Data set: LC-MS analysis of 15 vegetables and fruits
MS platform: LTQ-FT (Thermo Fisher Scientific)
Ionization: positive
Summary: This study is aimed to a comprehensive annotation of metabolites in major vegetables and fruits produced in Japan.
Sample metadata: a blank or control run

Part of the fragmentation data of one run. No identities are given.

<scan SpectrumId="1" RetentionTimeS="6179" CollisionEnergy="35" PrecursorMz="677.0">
<masses>477.6 503.6 507.6 520.1 555.5 561.5 565.2 579.2 588.4 609.2 617.7 619.6 621.4 622.4 626.5 627.4 630.6 639.6 640.4 645.1 658.3 659.3</masses>
<heights>12 13 11 10 15 13 11 14 14 16 12 24 10 14 10 36 15 15 19 29 100 34</heights>
</scan>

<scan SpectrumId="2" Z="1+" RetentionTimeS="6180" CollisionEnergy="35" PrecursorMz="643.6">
<masses>286.1 308.5 334.2 335.4 336.2 337.5 367.3 443.2 483.4 518.4 558.8 578.8 595.7 596.6 599.1 601.4 609.7 613.7 614.5 617.5 627.4 628.6</masses>
<heights>6 6 6 7 7 22 6 9 8 12 6 7 17 6 7 6 19 7 7 6 100 13</heights>
</scan>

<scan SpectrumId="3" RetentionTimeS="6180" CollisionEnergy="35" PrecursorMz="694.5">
<masses>495.5 607.3 627.4 644.8 645.5 649.0 663.3 676.2 677.2</masses>
<heights>1 5 2 1 2 1 100 2 1</heights>
</scan>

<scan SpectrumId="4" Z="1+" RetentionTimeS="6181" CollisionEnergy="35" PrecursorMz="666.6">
<masses>255.3 282.9 310.2 311.3 312.2 478.4 484.4 523.8 559.2 561.6 580.5 583.4 594.8 601.3 605.1 608.4 619.2 633.5 637.2 639.6 650.3 651.3</masses>
<heights>18 16 26 15 15 14 14 15 26 17 22 42 22 72 23 38 100 16 58 16 92 42</heights>
</scan>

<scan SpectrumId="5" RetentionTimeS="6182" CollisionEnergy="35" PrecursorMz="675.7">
<masses>235.3 362.7 395.1 485.2 488.1 491.1 515.8 529.4 563.6 579.9 587.4 601.5 608.4 615.3 617.6 626.3 629.4 639.3 656.9 657.6 658.5 675.5</masses>
<heights>20 17 16 16 37 19 20 16 17 25 36 17 34 68 49 63 20 67 32 100 45 50</heights>
</scan>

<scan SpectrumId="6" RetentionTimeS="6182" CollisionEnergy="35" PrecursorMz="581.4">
<masses>253.2 271.8 273.2 379.4 407.4 424.7 435.4 493.6 507.4 517.6 521.3 524.4 531.4 532.5 535.4 545.6 549.3 550.4 557.8 562.6 563.4 564.4</masses>
<heights>10 10 10 9 8 11 7 15 6 12 8 8 11 17 10 9 97 57 11 30 100 7</heights>
</scan>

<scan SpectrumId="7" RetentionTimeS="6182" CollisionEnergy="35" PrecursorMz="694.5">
<masses>607.4 627.5 645.4 658.7 663.3 675.6 676.6</masses>
<heights>8 1 5 1 100 1 3</heights>
</scan>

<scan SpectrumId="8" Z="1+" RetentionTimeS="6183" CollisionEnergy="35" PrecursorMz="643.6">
<masses>196.9 295.3 301.2 308.4 327.4 335.3 336.4 337.4 371.1 372.1 391.0 415.2 546.1 565.4 572.5 573.4 585.5 594.2 597.5 625.5 626.4 643.6</masses>
<heights>7 7 10 8 9 100 51 10 8 14 6 7 6 6 9 12 12 16 14 36 11 18</heights>
</scan>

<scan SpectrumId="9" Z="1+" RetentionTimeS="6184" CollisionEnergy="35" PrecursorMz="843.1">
<masses>311.2 325.5 361.3 399.5 410.1 479.6 497.2 559.3 595.7 641.6 661.2 663.0 684.6 690.8 713.5 741.6 761.5 768.8 779.3 782.2 793.4 824.9</masses>
<heights>33 39 47 31 31 50 51 35 35 31 31 76 37 51 34 57 53 50 35 65 34 100</heights>
</scan>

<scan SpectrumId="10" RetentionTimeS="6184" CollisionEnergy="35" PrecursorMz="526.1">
<masses>249.0 323.4 327.2 357.0 372.3 393.0 395.7 412.6 438.5 445.2 459.3 463.4 465.5 477.1 483.6 484.8 489.5 494.1 495.2 507.5 508.5 509.3</masses>
<heights>12 10 17 16 14 15 10 11 14 10 15 28 10 53 15 33 42 37 29 100 82 50</heights>
</scan>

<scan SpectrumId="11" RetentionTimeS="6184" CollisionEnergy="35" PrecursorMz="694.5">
<masses>607.3 627.3 645.4 663.3 675.6 676.3</masses>
<heights>6 2 5 100 3 2</heights>
</scan>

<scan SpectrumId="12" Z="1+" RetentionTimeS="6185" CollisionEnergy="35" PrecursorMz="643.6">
<masses>301.1 308.3 327.2 335.4 336.4 337.3 356.0 370.9 372.0 397.1 416.3 417.2 437.5 558.4 573.3 594.1 607.4 612.0 621.4 625.7 626.5 643.8</masses>
<heights>5 6 3 100 38 3 4 5 6 2 5 3 3 3 2 4 5 4 3 11 9 6</heights>
</scan>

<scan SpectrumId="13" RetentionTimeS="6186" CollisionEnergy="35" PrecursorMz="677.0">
<masses>277.1 310.9 336.8 356.4 361.3 412.5 489.3 505.3 536.6 541.5 571.4 603.2 616.7 617.6 627.3 630.8 631.7 640.4 645.3 658.5 659.6 676.7</masses>
<heights>19 14 17 27 16 17 28 20 16 17 15 20 53 18 79 27 15 15 29 100 48 20</heights>
</scan>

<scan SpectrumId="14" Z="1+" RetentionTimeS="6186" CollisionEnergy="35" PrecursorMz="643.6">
<masses>212.2 239.3 335.4 336.3 337.4 341.3 342.2 353.7 371.1 432.1 468.3 471.5 507.2 517.2 524.9 581.7 583.4 588.0 595.6 596.3 614.2 627.5</masses>
<heights>12 12 49 67 30 14 12 12 21 26 12 29 14 14 12 16 27 21 16 31 12 100</heights>
</scan>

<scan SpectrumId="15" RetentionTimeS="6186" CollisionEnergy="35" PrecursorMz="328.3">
<masses>117.0 117.9 134.0 168.9 215.0 222.2 227.0 228.3 234.1 240.1 250.3 270.3 279.1 282.2 283.2 286.4 297.1 310.3 311.2 328.3</masses>
<heights>1 1 1 2 1 1 1 1 3 1 1 3 4 100 2 2 7 24 2 1</heights>
</scan>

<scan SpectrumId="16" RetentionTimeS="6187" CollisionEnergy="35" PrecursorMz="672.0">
<masses>194.3 293.3 319.5 347.9 423.5 445.1 457.3 483.4 484.4 508.9 513.9 562.6 573.3 586.9 602.0 604.5 607.3 621.5 622.3 625.5 639.2 653.5</masses>
<heights>15 15 12 16 12 11 11 22 35 15 15 13 11 21 11 14 16 22 29 15 11 100</heights>
</scan>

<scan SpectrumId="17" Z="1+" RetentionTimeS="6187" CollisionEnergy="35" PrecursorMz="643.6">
<masses>308.4 309.2 335.4 336.4 355.1 356.2 367.3 371.2 372.1 445.9 492.4 527.5 533.6 555.6 580.5 585.5 594.3 595.1 597.6 599.0 612.2 625.4</masses>
<heights>5 3 100 29 3 5 5 11 6 6 3 3 5 4 4 5 9 4 5 3 6 24</heights>
</scan>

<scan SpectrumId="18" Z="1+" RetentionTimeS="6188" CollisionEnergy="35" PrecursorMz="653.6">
<masses>201.0 204.9 215.0 219.0 229.3 233.0 341.1 342.1 355.2 369.0 371.3 383.3 384.3 389.3 401.5 406.8 587.7 604.9 605.5 623.4 636.0 636.6</masses>
<heights>27 13 26 20 14 13 12 10 21 25 13 100 37 20 36 13 16 24 33 16 27 36</heights>
</scan>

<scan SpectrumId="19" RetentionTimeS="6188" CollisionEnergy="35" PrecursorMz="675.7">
<masses>277.4 301.2 351.3 358.0 361.2 485.5 501.4 519.0 524.8 543.5 559.4 590.6 608.4 615.1 615.8 626.1 629.5 639.3 640.2 644.1 657.4 658.6</masses>
<heights>14 11 10 9 16 10 21 12 9 11 15 10 9 16 12 20 19 28 30 19 100 19</heights>
</scan>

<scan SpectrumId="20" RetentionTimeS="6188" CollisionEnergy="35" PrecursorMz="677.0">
<masses>311.3 342.2 379.3 481.4 521.2 531.2 575.1 581.4 589.7 604.5 609.5 614.6 615.7 617.1 627.3 631.1 632.5 640.4 642.5 645.3 658.4 659.4</masses>
<heights>11 14 10 11 9 8 13 8 10 8 17 36 9 12 13 8 15 16 9 31 100 54</heights>
</scan>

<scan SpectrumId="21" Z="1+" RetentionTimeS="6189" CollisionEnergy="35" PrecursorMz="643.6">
<masses>311.4 336.5 337.5 338.9 342.5 343.6 351.3 471.4 487.4 491.4 505.3 557.2 564.8 569.2 585.8 587.3 592.1 596.0 609.4 614.2 627.0 627.7</masses>
<heights>25 46 39 36 20 21 18 22 30 18 18 41 25 19 22 58 31 18 63 33 65 100</heights>
</scan>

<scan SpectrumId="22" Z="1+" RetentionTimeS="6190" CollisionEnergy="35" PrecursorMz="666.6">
<masses>311.3 312.3 395.0 421.1 435.5 437.9 488.1 505.1 521.3 549.3 590.3 600.3 607.3 609.7 613.3 618.4 622.3 629.9 631.6 636.2 649.4 666.6</masses>
<heights>59 7 8 14 12 8 8 9 10 15 7 7 15 12 11 28 11 7 7 7 100 9</heights>
</scan>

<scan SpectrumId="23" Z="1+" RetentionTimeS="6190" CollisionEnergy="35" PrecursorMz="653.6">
<masses>187.0 201.0 202.1 215.2 219.1 229.2 285.1 313.2 341.1 355.2 369.3 371.3 383.3 384.3 389.2 401.2 587.2 605.2 623.4 635.7 636.6 637.6</masses>
<heights>16 29 12 16 11 11 9 11 11 23 17 12 100 37 28 28 25 46 15 16 23 15</heights>
</scan>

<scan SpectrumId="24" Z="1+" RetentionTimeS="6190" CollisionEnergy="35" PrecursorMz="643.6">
<masses>327.4 335.4 336.5 337.4 341.2 379.5 409.2 411.0 429.5 449.5 469.2 483.4 569.7 573.5 577.5 585.6 595.3 608.0 613.0 617.0 626.2 627.4</masses>
<heights>30 100 90 40 54 15 11 13 12 16 16 13 18 19 33 13 26 12 25 11 32 53</heights>
</scan>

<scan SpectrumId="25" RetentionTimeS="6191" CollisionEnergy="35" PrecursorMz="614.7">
<masses>272.8 307.3 308.4 333.4 371.2 415.3 433.3 463.3 491.0 509.5 511.1 523.3 529.5 547.3 551.3 565.2 571.6 578.9 582.5 583.2 596.8 597.6</masses>
<heights>7 100 33 11 11 11 7 8 7 6 7 7 12 58 11 48 7 6 8 21 83 35</heights>
</scan>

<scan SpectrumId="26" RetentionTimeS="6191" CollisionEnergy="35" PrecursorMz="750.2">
<masses>253.1 260.9 291.1 338.1 425.2 591.5 606.7 638.4 643.2 647.5 663.2 679.1 689.4 690.3 692.7 701.3 713.6 718.3 719.2 723.1 731.6 732.5</masses>
<heights>15 16 17 14 18 23 27 17 19 14 35 35 51 16 17 40 14 15 15 14 100 64</heights>
</scan>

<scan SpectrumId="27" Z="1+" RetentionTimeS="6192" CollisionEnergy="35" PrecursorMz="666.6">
<masses>311.2 312.2 389.1 399.4 409.4 417.4 469.2 537.2 572.4 583.4 599.2 600.5 607.2 608.5 611.5 618.4 621.4 622.3 636.4 648.6 649.4 650.3</masses>
<heights>56 10 13 8 12 14 18 13 12 9 14 25 10 15 11 26 18 8 17 19 100 19</heights>
</scan>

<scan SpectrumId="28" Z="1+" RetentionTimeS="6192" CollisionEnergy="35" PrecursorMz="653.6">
<masses>187.0 190.7 201.0 202.0 215.0 233.0 313.3 333.3 355.4 356.4 373.6 383.3 384.4 389.3 401.2 402.3 569.2 587.5 605.3 623.3 635.8 636.5</masses>
<heights>11 12 29 10 19 11 9 15 17 12 9 100 41 13 27 15 12 15 44 27 11 20</heights>
</scan>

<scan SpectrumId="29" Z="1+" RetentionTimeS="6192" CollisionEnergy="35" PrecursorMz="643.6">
<masses>285.3 287.2 308.0 327.5 335.4 336.4 337.4 341.2 356.2 371.2 410.8 427.0 449.1 469.4 563.3 591.0 594.6 595.3 613.2 614.1 626.4 627.1</masses>
<heights>9 12 14 9 95 100 20 25 10 14 19 9 11 8 10 9 15 10 12 15 72 18</heights>
</scan>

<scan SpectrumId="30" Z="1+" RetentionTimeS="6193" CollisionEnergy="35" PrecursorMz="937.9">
<masses>282.3 352.4 417.2 427.6 430.6 515.4 541.5 625.4 642.4 661.2 681.9 684.8 685.7 688.0 703.2 716.1 723.1 848.7 864.0 871.9 877.3 937.9</masses>
<heights>14 15 100 14 39 13 24 44 18 21 13 24 21 15 25 14 13 22 29 13 23 37</heights>
</scan>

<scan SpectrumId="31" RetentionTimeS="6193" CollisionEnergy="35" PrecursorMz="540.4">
<masses>177.2 210.2 270.2 282.3 288.3 327.2 341.3 362.2 392.2 409.2 452.3 465.3 471.0 477.2 480.7 484.7 491.5 504.2 509.2 521.7 522.7 523.5</masses>
<heights>3 8 21 4 14 100 2 2 2 2 3 2 2 3 3 2 3 5 9 4 69 9</heights>
</scan>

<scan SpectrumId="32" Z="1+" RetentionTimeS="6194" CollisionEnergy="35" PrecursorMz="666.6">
<masses>235.2 311.3 330.1 335.4 389.4 439.4 441.4 460.1 511.4 549.3 558.4 600.1 600.8 604.6 607.3 608.6 618.3 621.4 631.7 636.1 636.9 649.4</masses>
<heights>15 53 13 12 68 16 15 11 11 12 13 15 13 25 25 11 42 26 12 61 11 100</heights>
</scan>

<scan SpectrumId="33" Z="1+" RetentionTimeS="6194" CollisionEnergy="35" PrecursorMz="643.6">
<masses>217.2 225.1 297.1 308.5 309.3 335.6 336.5 337.4 341.3 371.4 372.8 409.4 447.1 559.2 577.5 595.1 598.1 608.8 613.1 617.3 626.2 627.0</masses>
<heights>10 17 11 17 9 100 84 27 31 22 11 11 13 25 19 22 13 25 25 12 18 20</heights>
</scan>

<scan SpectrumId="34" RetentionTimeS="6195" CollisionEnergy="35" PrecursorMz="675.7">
<masses>267.2 344.4 357.5 360.9 400.6 469.4 490.5 517.2 533.6 573.6 587.7 595.1 613.4 615.6 626.5 629.3 631.1 639.4 640.6 657.6 658.4 675.7</masses>
<heights>11 16 28 12 20 14 15 18 14 12 17 14 17 68 22 22 39 22 32 100 27 16</heights>
</scan>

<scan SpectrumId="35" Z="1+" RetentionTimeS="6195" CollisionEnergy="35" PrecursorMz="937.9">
<masses>417.1 431.1 433.2 559.5 573.4 589.5 607.4 625.4 668.4 724.5 765.7 773.4 792.5 796.1 839.1 847.8 876.8 879.6 895.2 902.0 919.9 937.5</masses>
<heights>29 43 65 24 20 26 29 85 22 20 27 41 22 19 23 19 20 24 26 34 96 100</heights>
</scan>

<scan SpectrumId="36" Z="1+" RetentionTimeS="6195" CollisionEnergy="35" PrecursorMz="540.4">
<masses>167.0 176.9 210.0 227.2 239.2 252.2 270.1 280.3 288.2 289.3 327.2 329.1 449.4 465.6 473.2 482.4 491.3 496.2 508.8 509.4 522.6 523.4</masses>
<heights>1 1 8 3 2 3 5 3 7 2 100 1 2 2 3 2 6 2 4 8 62 14</heights>
</scan>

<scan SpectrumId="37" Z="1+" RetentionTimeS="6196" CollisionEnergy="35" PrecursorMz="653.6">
<masses>201.0 215.0 219.0 229.1 257.0 327.3 333.2 341.2 355.3 369.2 383.3 384.3 389.2 401.2 406.9 579.4 586.1 603.4 604.4 621.5 634.6 635.5</masses>
<heights>23 14 7 11 9 12 13 17 18 7 100 9 13 41 11 8 8 11 15 10 21 49</heights>
</scan>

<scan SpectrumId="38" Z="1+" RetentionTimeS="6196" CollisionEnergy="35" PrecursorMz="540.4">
<masses>174.8 210.1 225.0 252.3 270.2 282.6 284.2 288.2 311.1 327.2 381.4 448.5 471.7 473.3 477.5 480.5 482.3 491.1 509.2 522.3 523.0 523.7</masses>
<heights>1 6 1 1 15 4 1 15 1 100 1 2 2 2 2 2 1 4 8 28 40 3</heights>
</scan>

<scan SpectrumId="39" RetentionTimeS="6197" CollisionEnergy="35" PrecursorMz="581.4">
<masses>223.4 313.3 354.3 372.2 373.3 377.4 405.5 427.5 463.2 477.4 517.4 521.4 523.1 531.2 532.3 535.3 544.8 549.4 550.5 562.9 563.6 564.4</masses>
<heights>9 8 8 10 11 11 8 9 15 9 14 9 8 24 14 32 18 96 50 49 100 14</heights>
</scan>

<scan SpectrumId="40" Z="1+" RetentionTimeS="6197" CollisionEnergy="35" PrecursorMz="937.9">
<masses>307.1 311.3 329.0 383.2 411.6 417.3 431.2 433.2 531.9 556.5 601.4 645.6 655.6 657.4 669.7 685.6 806.0 859.4 864.0 903.6 919.7 937.7</masses>
<heights>34 14 7 6 12 78 16 16 14 6 27 7 6 13 10 14 18 8 8 11 47 100</heights>
</scan>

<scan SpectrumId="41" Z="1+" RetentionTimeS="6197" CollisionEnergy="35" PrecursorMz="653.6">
<masses>201.0 216.2 219.0 258.2 355.3 370.2 383.2 384.3 385.4 389.4 390.4 401.4 402.4 417.0 551.5 605.9 606.6 609.2 619.5 624.3 637.4 638.2</masses>
<heights>19 16 18 14 26 19 44 57 30 18 23 13 18 17 14 27 34 15 13 29 100 20</heights>
</scan>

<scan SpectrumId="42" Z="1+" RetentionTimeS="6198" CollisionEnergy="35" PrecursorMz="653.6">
<masses>187.0 191.0 200.9 204.9 219.0 233.0 265.1 303.2 333.2 350.9 351.5 355.2 369.4 383.3 389.3 401.2 586.2 603.3 604.4 634.9 635.6 636.5</masses>
<heights>6 8 22 6 13 6 6 8 16 8 6 9 21 100 28 31 6 12 11 17 47 7</heights>
</scan>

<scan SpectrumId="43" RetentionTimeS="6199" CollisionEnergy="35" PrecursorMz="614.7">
<masses>307.4 308.5 353.4 370.9 381.0 393.2 415.2 438.3 464.9 470.8 547.4 551.3 564.7 565.4 568.4 570.6 579.6 583.2 595.7 596.5 597.3 614.5</masses>
<heights>100 24 8 8 8 9 21 12 8 8 21 9 15 38 8 16 8 28 11 28 51 9</heights>
</scan>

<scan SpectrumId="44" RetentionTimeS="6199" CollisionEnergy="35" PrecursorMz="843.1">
<masses>365.2 413.2 417.7 577.5 615.1 647.5 655.2 657.8 699.7 700.4 711.5 726.3 737.6 754.6 762.3 765.3 775.5 784.6 806.9 814.1 824.5 825.9</masses>
<heights>18 17 9 9 14 13 15 18 15 17 11 17 13 18 10 12 31 11 19 12 100 26</heights>
</scan>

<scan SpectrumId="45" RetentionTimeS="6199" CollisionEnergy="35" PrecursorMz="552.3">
<masses>231.2 281.6 285.3 295.3 352.5 355.4 380.2 399.2 476.5 485.3 492.3 495.2 496.3 503.2 507.2 515.4 516.6 517.4 521.1 533.3 534.4 535.3</masses>
<heights>10 12 11 14 10 14 15 9 11 16 17 16 22 62 41 11 12 22 60 75 100 15</heights>
</scan>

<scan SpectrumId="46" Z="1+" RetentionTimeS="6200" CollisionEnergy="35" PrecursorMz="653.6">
<masses>190.9 201.0 205.0 215.2 218.9 228.9 247.0 331.0 333.3 341.2 355.3 369.2 383.2 384.2 389.3 401.1 407.1 586.5 603.1 604.2 634.5 635.4</masses>
<heights>8 17 9 12 9 8 8 6 8 7 16 16 100 7 10 23 7 6 8 11 6 43</heights>
</scan>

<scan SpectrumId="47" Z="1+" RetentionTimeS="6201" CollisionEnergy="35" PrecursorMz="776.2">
<masses>269.1 281.1 355.0 371.0 405.1 429.0 444.9 503.0 643.0 671.4 690.0 701.6 710.0 714.4 715.5 716.6 717.7 728.8 734.6 740.5 757.5 758.9</masses>
<heights>15 61 28 47 12 43 42 23 13 22 14 15 14 18 28 13 18 12 17 99 100 15</heights>
</scan>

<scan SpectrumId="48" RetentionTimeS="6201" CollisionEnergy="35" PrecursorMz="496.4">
<masses>215.3 283.1 296.2 298.2 299.0 315.1 363.2 365.5 368.5 393.8 408.5 417.0 429.2 438.3 440.2 441.2 447.2 450.7 465.4 466.9 478.8 479.4</masses>
<heights>4 100 4 5 4 6 3 5 4 3 6 3 7 10 28 6 24 12 29 5 40 18</heights>
</scan>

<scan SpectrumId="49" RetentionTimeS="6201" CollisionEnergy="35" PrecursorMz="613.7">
<masses>211.0 305.6 307.4 308.4 335.2 382.5 383.4 413.1 422.6 453.3 501.9 514.4 531.7 546.2 564.2 566.1 567.9 577.3 581.8 582.5 595.4 596.4</masses>
<heights>14 23 100 14 16 11 20 11 15 14 10 11 10 27 68 10 19 20 15 13 89 60</heights>
</scan>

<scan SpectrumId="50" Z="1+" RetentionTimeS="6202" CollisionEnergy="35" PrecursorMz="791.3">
<masses>281.0 282.1 296.9 301.1 327.1 341.0 342.0 355.1 356.0 371.9 429.0 430.0 444.9 445.9 502.7 503.8 527.0 587.2 723.8 741.5 759.9 772.7</masses>
<heights>100 54 20 36 22 24 31 45 16 21 23 18 38 35 21 20 20 18 17 54 46 56</heights>
</scan>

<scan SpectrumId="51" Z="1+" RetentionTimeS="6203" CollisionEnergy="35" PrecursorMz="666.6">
<masses>198.8 283.1 310.6 311.3 447.4 477.1 531.4 552.7 561.3 563.1 577.5 583.4 601.3 605.1 618.9 619.5 622.8 632.3 633.5 637.2 650.6 651.6</masses>
<heights>15 25 21 13 22 18 16 15 17 19 17 14 100 18 22 87 19 24 22 52 86 25</heights>
</scan>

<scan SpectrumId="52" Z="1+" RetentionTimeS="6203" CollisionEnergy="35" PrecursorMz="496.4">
<masses>177.0 194.5 225.2 283.2 349.2 352.4 369.0 383.6 409.0 415.4 429.3 433.2 440.1 446.9 447.5 450.8 451.5 454.7 465.3 465.9 468.9 479.2</masses>
<heights>3 5 7 100 3 3 3 4 3 3 3 3 23 11 5 3 7 8 11 5 4 73</heights>
</scan>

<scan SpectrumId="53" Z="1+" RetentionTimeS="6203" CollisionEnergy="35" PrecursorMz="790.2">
<masses>250.9 265.1 267.0 281.1 296.6 325.0 341.1 355.0 370.8 388.4 429.0 444.9 501.3 502.5 503.1 519.2 527.0 685.4 729.6 753.7 771.6 772.7</masses>
<heights>10 13 24 100 11 9 25 46 39 7 45 38 9 15 30 7 7 7 18 9 34 13</heights>
</scan>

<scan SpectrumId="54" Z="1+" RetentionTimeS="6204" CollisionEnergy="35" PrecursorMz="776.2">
<masses>281.0 284.9 341.1 355.1 370.9 415.2 429.2 444.7 502.3 503.0 519.1 715.5 716.6 726.9 729.8 733.8 740.0 740.8 744.6 757.5 758.5 759.6</masses>
<heights>44 12 18 25 26 11 48 19 10 48 26 11 11 11 11 12 100 82 14 66 12 19</heights>
</scan>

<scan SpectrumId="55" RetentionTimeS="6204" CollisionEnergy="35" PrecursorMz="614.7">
<masses>306.3 307.4 308.3 309.4 321.4 327.2 333.3 373.3 415.3 473.1 484.4 491.6 515.1 526.7 547.4 564.6 565.3 569.7 579.0 583.3 596.3 597.2</masses>
<heights>7 100 25 15 6 8 9 10 17 8 10 7 12 6 26 11 42 9 12 27 33 47</heights>
</scan>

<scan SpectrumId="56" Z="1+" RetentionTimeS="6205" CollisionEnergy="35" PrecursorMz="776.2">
<masses>265.1 269.0 281.0 296.8 355.2 371.0 429.1 444.4 445.1 502.9 655.4 697.7 705.6 709.4 715.5 716.4 739.7 740.6 744.8 757.4 758.2 759.2</masses>
<heights>9 9 67 11 25 39 34 10 13 61 10 10 10 10 16 11 34 100 12 53 12 24</heights>
</scan>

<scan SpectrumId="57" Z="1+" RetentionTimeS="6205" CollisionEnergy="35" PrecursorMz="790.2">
<masses>249.0 265.0 267.0 281.0 285.1 298.7 324.9 341.2 355.2 370.9 428.9 444.9 501.3 502.9 519.1 729.4 730.7 732.7 753.3 771.5 772.6 773.5</masses>
<heights>15 14 41 100 8 9 16 45 75 50 60 38 12 57 16 16 9 8 22 17 23 11</heights>
</scan>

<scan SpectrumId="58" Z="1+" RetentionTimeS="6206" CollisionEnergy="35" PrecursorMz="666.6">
<masses>257.0 283.4 310.1 321.1 355.3 418.4 437.2 489.6 525.6 559.4 587.5 598.9 601.1 605.7 618.8 619.5 622.6 636.2 637.3 649.7 650.6 651.5</masses>
<heights>15 34 20 14 18 14 17 16 18 33 15 14 75 18 30 100 24 37 58 14 58 28</heights>
</scan>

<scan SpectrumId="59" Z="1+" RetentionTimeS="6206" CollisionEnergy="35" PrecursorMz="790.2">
<masses>265.1 267.0 281.1 282.1 306.6 325.1 341.1 342.1 355.2 356.0 371.0 429.0 430.0 445.0 445.8 501.3 502.6 503.8 723.5 741.4 772.5 773.4</masses>
<heights>15 17 100 35 16 16 31 19 32 19 51 46 36 27 26 21 21 50 15 29 29 29</heights>
</scan>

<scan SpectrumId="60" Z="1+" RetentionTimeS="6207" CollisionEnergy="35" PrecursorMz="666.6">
<masses>295.0 311.4 313.6 417.4 440.6 443.5 465.3 495.4 576.6 592.5 599.2 603.4 613.8 617.4 630.9 634.6 635.3 642.8 646.5 648.1 648.8 649.6</masses>
<heights>11 61 9 9 10 15 14 10 11 13 29 16 10 100 10 14 66 9 13 34 65 16</heights>
</scan>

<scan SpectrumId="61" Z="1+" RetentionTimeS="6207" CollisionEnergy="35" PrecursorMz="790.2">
<masses>249.1 251.2 265.0 266.9 281.1 297.1 298.8 324.9 341.1 355.1 371.0 395.3 415.3 428.9 444.9 501.3 502.9 527.5 722.0 740.5 771.4 772.3</masses>
<heights>23 9 14 37 100 15 12 7 35 63 40 6 12 62 58 8 91 8 6 14 31 11</heights>
</scan>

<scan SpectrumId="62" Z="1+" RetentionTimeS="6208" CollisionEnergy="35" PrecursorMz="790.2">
<masses>267.2 281.1 282.1 324.8 341.0 342.0 355.2 356.1 371.0 371.9 428.9 430.0 445.0 445.8 501.2 502.9 503.9 519.9 741.5 759.7 772.4 773.4</masses>
<heights>20 100 45 15 28 22 29 24 31 19 27 32 28 29 17 29 22 11 27 10 11 19</heights>
</scan>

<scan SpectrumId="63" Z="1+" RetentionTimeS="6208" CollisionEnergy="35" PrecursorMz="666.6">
<masses>283.2 310.5 313.0 340.5 403.3 407.8 444.6 504.7 507.1 515.6 559.5 573.6 583.4 601.3 605.3 612.5 619.3 622.6 623.3 627.1 637.3 650.6</masses>
<heights>9 31 9 11 13 9 10 11 9 10 18 9 11 62 15 9 100 23 11 13 37 59</heights>
</scan>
